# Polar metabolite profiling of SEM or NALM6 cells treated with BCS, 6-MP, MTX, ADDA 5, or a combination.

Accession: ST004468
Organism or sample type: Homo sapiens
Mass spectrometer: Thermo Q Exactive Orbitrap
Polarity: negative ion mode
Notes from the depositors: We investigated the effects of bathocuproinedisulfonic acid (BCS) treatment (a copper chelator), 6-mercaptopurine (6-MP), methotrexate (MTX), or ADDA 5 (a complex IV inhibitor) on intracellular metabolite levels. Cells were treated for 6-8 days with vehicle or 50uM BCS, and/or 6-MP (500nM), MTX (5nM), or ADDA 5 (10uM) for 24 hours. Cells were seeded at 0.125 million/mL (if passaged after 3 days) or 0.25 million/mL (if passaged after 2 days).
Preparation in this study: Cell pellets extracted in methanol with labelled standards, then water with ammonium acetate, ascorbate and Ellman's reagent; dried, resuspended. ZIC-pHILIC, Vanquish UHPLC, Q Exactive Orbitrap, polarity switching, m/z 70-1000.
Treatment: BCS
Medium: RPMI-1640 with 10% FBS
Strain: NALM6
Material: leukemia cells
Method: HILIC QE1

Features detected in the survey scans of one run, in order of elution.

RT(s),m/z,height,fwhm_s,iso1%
158,383.987,9.3e5,12,-
158,217.062,6.9e5,18,-
158,765.973,6.8e5,11,-
158,169.008,6.0e5,32,-
158,291.994,5.7e5,8,-
158,192.054,4.6e5,18,-
158,186.114,4.2e5,21,-
160,245.972,1.4e6,3,-
160,119.062,5.3e5,13,-
161,337.992,3.9e6,8,10
161,290.991,3.8e6,12,-
161,764.971,2.4e6,11,-
161,306.020,1.4e6,12,16
161,692.993,5.7e5,3,21
161,766.968,4.7e5,11,-
161,350.010,4.5e5,9,-
161,181.026,4.1e5,56,-
163,200.998,7.1e5,38,-
163,167.083,5.1e5,10,-
164,310.003,4.2e6,5,7
164,545.046,3.9e6,5,28
164,209.057,2.5e6,22,13
164,148.994,2.4e6,27,-
164,410.961,2.3e6,5,15
164,193.062,1.9e6,30,-
164,126.012,1.7e6,11,-
164,185.003,1.4e6,21,-
164,179.046,1.4e6,30,-
164,261.937,1.4e6,9,-
164,250.018,1.4e6,16,-
164,136.040,1.2e6,45,-
164,222.982,1.2e6,5,-
164,266.013,1.2e6,8,-
164,210.023,1.0e6,14,-
164,182.046,9.2e5,18,-
164,127.004,8.7e5,30,-
164,183.984,8.5e5,18,-
164,117.019,7.8e5,35,-
164,190.055,7.2e5,18,-
164,183.013,7.0e5,46,-
164,295.040,6.8e5,12,-
164,235.018,6.7e5,7,-
164,350.046,6.6e5,18,-
164,126.020,6.4e5,48,-
164,605.972,5.9e5,10,-
164,213.024,5.8e5,16,-
164,314.103,5.5e5,22,-
164,323.089,5.4e5,14,-
164,128.009,5.3e5,10,-
164,81.046,5.2e5,21,-
164,396.033,5.1e5,6,-
164,198.004,5.0e5,26,-
164,233.972,4.9e5,6,-
164,416.096,4.8e5,16,-
164,394.072,4.8e5,8,-
164,195.041,4.6e5,18,-
164,143.108,4.4e5,16,-
164,139.023,4.3e5,10,-
164,201.982,4.0e5,26,-
166,339.030,4.6e6,14,19
166,522.084,2.2e6,9,-
166,490.882,2.2e6,13,18
166,468.019,1.9e6,8,-
166,352.991,1.8e6,6,18
166,449.013,1.4e6,6,19
166,265.029,8.5e5,8,-
166,316.040,4.9e5,6,-
166,142.963,4.5e6,6,-
166,91.022,2.8e6,10,-
166,135.030,2.6e6,26,-
166,820.573,1.8e6,16,48
166,134.047,1.2e6,19,-
166,191.047,7.9e5,26,-
166,309.019,7.5e5,6,-
166,767.545,7.2e5,10,-
166,113.025,6.7e5,10,-
166,870.588,6.5e5,8,-
166,763.562,6.5e5,8,-
166,842.557,5.1e5,8,-
166,215.956,4.9e5,6,-
166,410.065,4.4e5,12,-
166,848.603,4.3e5,8,-
166,195.078,4.2e5,22,-
166,234.089,4.2e5,4,-
166,489.091,4.0e5,7,-
168,197.996,5.6e5,10,-
168,122.033,4.5e5,10,-
171,99.009,8.2e5,37,-
172,121.030,5.9e6,18,-
172,181.062,4.4e6,16,-
172,255.233,2.4e6,16,-
172,392.987,2.3e6,12,-
172,111.009,2.2e6,11,-
172,322.981,2.0e6,14,17
172,260.923,1.6e6,18,-
172,181.014,1.4e6,16,-
172,175.025,1.3e6,30,-
172,212.057,1.2e6,16,-
172,441.079,1.1e6,15,24
172,177.997,1.0e6,14,-
172,354.030,9.6e5,11,-
172,197.996,8.8e5,6,-
172,253.047,7.5e5,13,-
172,76.970,7.1e5,10,-
172,462.900,6.6e5,7,-
172,368.966,6.1e5,12,-
172,166.054,5.4e5,26,-
172,381.059,5.2e5,4,-
172,267.063,4.7e5,10,-
172,99.020,4.5e5,58,-
172,176.039,4.4e5,16,-
172,369.094,4.3e5,8,-
172,371.111,4.1e5,6,-
172,227.021,4.0e5,5,-
174,301.996,4.3e5,11,-
174,80.965,2.4e6,32,-
174,83.014,1.5e6,8,-
174,443.095,1.2e6,5,21
174,144.030,9.9e5,10,-
174,153.991,8.5e5,11,-
174,175.051,4.9e5,21,-
176,152.971,5.3e6,18,-
176,151.964,3.1e6,14,-
176,154.015,2.6e6,37,-
176,168.966,1.4e6,16,-
177,382.948,6.4e6,8,16
177,378.989,5.5e6,6,18
177,273.977,3.1e6,3,-
177,442.933,2.6e6,11,15
177,261.967,2.4e6,3,-
177,303.975,1.9e6,3,-
177,430.928,1.9e6,6,21
177,380.056,1.8e6,16,-
177,96.960,1.6e6,6,-
177,197.977,1.5e6,13,-
177,277.962,1.3e6,5,-
177,233.972,1.3e6,5,-
177,353.050,1.2e6,8,-
177,201.982,1.2e6,13,-
177,370.036,1.0e6,6,-
177,448.920,9.1e5,3,-
177,185.987,8.3e5,16,-
177,247.968,6.7e5,4,-
177,414.920,6.6e5,3,-
177,200.986,6.4e5,19,-
177,139.994,6.2e5,21,-
177,244.946,6.1e5,6,-
177,169.008,5.8e5,6,-
177,172.958,5.4e5,6,-
177,308.960,5.3e5,6,-
177,295.964,4.9e5,3,-
177,341.099,4.9e5,10,-
179,78.986,1.4e6,6,-
180,822.911,5.1e6,5,-
180,294.961,5.0e6,6,-
180,153.993,2.2e6,11,-
180,380.056,2.1e6,3,-
180,490.954,2.0e6,6,-
180,340.014,1.8e6,7,-
180,170.010,1.8e6,8,-
180,854.883,1.8e6,11,-
180,283.265,1.2e6,3,-
180,368.975,9.7e5,6,-
180,246.975,8.5e5,6,-
180,101.025,8.3e5,35,-
180,293.953,7.5e5,7,-
180,87.009,7.2e5,32,-
180,231.051,6.9e5,10,-
180,216.933,6.8e5,6,-
180,135.971,6.6e5,6,-
180,223.073,6.0e5,5,-
180,84.992,5.9e5,6,-
180,153.989,5.9e5,6,-
180,430.940,5.5e5,13,-
180,409.083,5.1e5,13,-
180,353.975,5.0e5,5,-
180,230.995,4.9e5,8,-
180,288.045,4.7e5,6,-
180,340.963,4.2e5,6,-
180,523.087,4.1e5,6,-
180,263.068,4.1e5,5,-
180,240.997,4.1e5,5,-
182,232.974,5.4e6,5,-
182,426.908,7.7e5,5,-
182,426.914,5.9e5,5,-
184,98.025,8.3e5,61,-
185,430.928,2.0e6,5,-
185,258.008,1.7e6,6,-
185,340.014,1.1e6,6,-
185,258.095,9.5e5,6,-
185,231.955,8.9e5,11,-
185,335.947,8.0e5,5,-
185,395.008,6.2e5,5,-
185,226.010,4.2e5,5,-
185,295.963,4.2e5,6,-
187,156.959,5.2e6,11,-
187,178.992,1.9e6,10,-
187,492.933,1.8e6,6,-
187,156.966,1.2e6,10,-
187,287.998,1.2e6,5,-
187,183.971,8.9e5,8,-
187,261.949,6.7e5,6,-
187,259.964,5.6e5,3,-
187,673.917,5.4e5,6,-
187,336.021,4.3e5,5,-
188,291.950,1.0e6,8,-
188,822.911,6.1e6,11,35
188,352.971,5.7e6,6,-
188,291.957,4.8e6,8,-
188,151.051,4.4e6,10,-
188,255.063,4.0e6,5,-
188,141.955,2.8e6,10,-
188,211.073,2.8e6,8,-
188,138.968,2.4e6,11,-
188,261.959,2.3e6,5,-
188,333.043,2.3e6,8,-
188,124.987,2.2e6,10,-
188,255.234,2.1e6,3,-
188,170.980,1.8e6,10,-
188,183.078,1.7e6,6,-
188,230.995,1.5e6,4,-
188,218.990,1.5e6,13,-
188,258.092,1.4e6,6,-
188,139.023,1.3e6,10,-
188,259.970,1.3e6,5,-
188,165.997,1.3e6,6,-
188,364.062,1.3e6,4,-
188,192.030,1.2e6,10,-
188,198.986,1.1e6,6,-
188,155.963,1.0e6,6,-
188,379.007,9.1e5,5,-
188,343.967,9.0e5,8,-
188,395.173,8.7e5,3,-
188,275.014,7.6e5,6,-
190,185.969,5.2e6,11,-
190,153.007,4.8e6,26,-
190,321.985,4.4e6,10,-
190,154.981,4.0e6,13,-
190,229.977,3.9e6,4,-
190,261.966,3.4e6,3,-
190,164.018,3.4e6,11,-
190,277.996,3.4e6,10,-
190,307.004,2.9e6,5,-
190,340.954,2.8e6,4,-
190,98.743,2.4e6,10,-
190,113.960,2.2e6,10,-
190,395.000,2.1e6,10,-
190,278.984,1.9e6,6,-
190,123.986,1.9e6,10,-
190,185.987,1.9e6,6,-
190,307.000,1.9e6,6,-
190,78.906,1.8e6,6,-
190,395.008,1.8e6,5,-
190,184.979,1.5e6,6,-
190,277.944,1.2e6,6,-
190,258.996,8.1e5,4,-
190,259.999,7.7e5,6,-
190,237.052,6.3e5,4,-
190,302.015,4.5e5,5,-
191,257.952,5.5e5,2,-
192,154.985,3.8e6,10,-
192,92.014,2.2e6,10,-
192,95.014,2.2e6,16,-
192,92.998,1.7e6,10,-
193,261.660,7.8e5,8,-
193,793.939,6.2e6,11,30
193,155.976,6.0e6,11,-
193,289.954,5.9e6,12,-
193,261.974,5.0e6,6,-
193,277.976,4.5e6,6,-
193,155.967,4.3e6,11,-
193,301.012,4.0e6,3,-
193,308.991,3.7e6,9,-
193,87.885,2.6e6,11,-
193,177.979,2.5e6,10,-
193,139.985,2.3e6,10,-
193,247.978,2.3e6,5,-
193,84.975,2.3e6,6,-
193,225.997,2.3e6,5,-
193,398.957,1.9e6,7,-
193,98.991,1.8e6,10,-
193,148.994,1.8e6,10,-
193,94.996,1.7e6,10,-
193,153.989,1.4e6,8,-
193,140.990,1.4e6,10,-
193,189.979,1.3e6,10,-
193,168.046,1.3e6,10,-
193,173.007,1.3e6,10,-
193,220.974,1.2e6,8,-
193,384.944,1.1e6,3,-
193,241.975,1.1e6,8,-
193,283.264,1.1e6,7,-
193,237.977,9.8e5,3,-
193,242.005,9.3e5,3,-
193,364.992,7.9e5,13,-
195,164.989,4.0e6,16,-
195,120.999,2.9e6,16,-
195,367.007,1.6e6,8,-
195,198.002,1.5e6,10,-
195,322.981,1.5e6,6,-
195,115.004,1.2e6,6,-
195,627.947,6.6e5,8,-
200,458.910,5.9e6,6,-
200,261.966,4.2e6,2,-
200,123.994,4.1e6,5,-
200,395.000,4.0e6,8,-
200,378.988,2.7e6,6,-
200,366.970,2.7e6,6,-
200,294.961,2.6e6,22,-
200,184.023,2.5e6,5,-
200,277.944,2.5e6,5,-
200,105.021,2.5e6,6,-
200,201.021,2.4e6,5,-
200,436.046,2.3e6,10,-
200,367.972,2.2e6,3,-
200,226.009,2.0e6,5,-
200,154.997,1.9e6,13,-
200,91.727,1.9e6,6,-
200,246.970,9.7e5,8,-
200,244.008,8.5e5,5,-
201,492.933,2.8e6,3,-
201,322.981,1.9e6,5,-
201,289.954,5.3e6,13,-
201,260.969,4.4e6,8,-
201,306.967,2.9e6,10,-
201,416.947,2.9e6,17,-
201,290.980,2.4e6,19,-
201,255.063,2.3e6,8,-
201,305.979,2.0e6,5,-
201,395.175,1.7e6,5,-
201,394.751,1.6e6,10,-
201,382.974,1.5e6,5,-
201,261.959,1.4e6,5,-
201,302.967,1.4e6,5,-
201,366.980,1.2e6,5,-
204,259.970,5.3e6,6,-
204,259.967,4.1e6,6,-
206,277.976,6.3e6,8,-
206,170.958,5.5e6,17,-
206,197.977,4.4e6,19,-
206,108.975,3.8e6,6,-
206,123.986,3.7e6,19,-
206,138.991,3.5e6,6,-
206,200.956,2.6e6,13,-
206,167.989,2.6e6,11,-
206,138.981,2.5e6,6,-
206,111.986,2.5e6,14,-
206,135.030,2.0e6,10,-
206,147.014,1.8e6,8,-
206,109.983,1.8e6,6,-
206,144.959,1.7e6,6,-
206,170.980,1.7e6,6,-
206,218.974,1.6e6,6,-
206,255.234,1.5e6,4,-
206,212.965,1.4e6,13,-
206,367.007,1.4e6,4,-
206,173.026,1.3e6,6,-
206,123.015,1.3e6,6,-
206,198.986,1.2e6,6,-
206,161.007,1.1e6,6,-
206,206.974,1.0e6,6,-
206,153.987,9.9e5,6,-
206,177.002,9.5e5,6,-
206,154.014,9.2e5,8,-
206,152.972,9.1e5,6,-
206,272.003,9.1e5,5,-
206,76.748,9.0e5,6,-
206,146.007,8.8e5,6,-
206,199.949,8.0e5,6,-
206,203.987,8.0e5,6,-
206,214.010,7.6e5,6,-
206,216.013,7.3e5,6,-
207,243.991,1.8e6,21,-
209,197.481,5.4e6,19,-
209,257.869,4.0e6,5,-
209,98.743,3.6e6,10,-
209,307.000,3.5e6,5,-
209,225.997,3.3e6,5,-
209,184.023,3.0e6,19,-
209,520.964,2.7e6,13,-
209,258.097,2.6e6,7,-
209,229.976,2.3e6,5,-
209,258.016,1.7e6,4,-
209,237.977,1.5e6,5,-
209,151.994,1.5e6,6,-
209,124.992,1.3e6,6,-
209,178.051,1.3e6,6,-
209,216.999,1.3e6,6,-
209,139.981,1.2e6,6,-
209,202.009,1.1e6,6,-
209,199.991,1.0e6,6,-
209,202.995,1.0e6,6,-
209,191.971,9.4e5,6,-
209,150.002,9.4e5,6,-
209,190.995,9.1e5,6,-
209,107.999,8.4e5,6,-
209,83.991,8.2e5,6,-
211,138.991,3.2e6,8,-
212,275.973,6.0e6,14,-
212,260.969,5.7e6,17,-
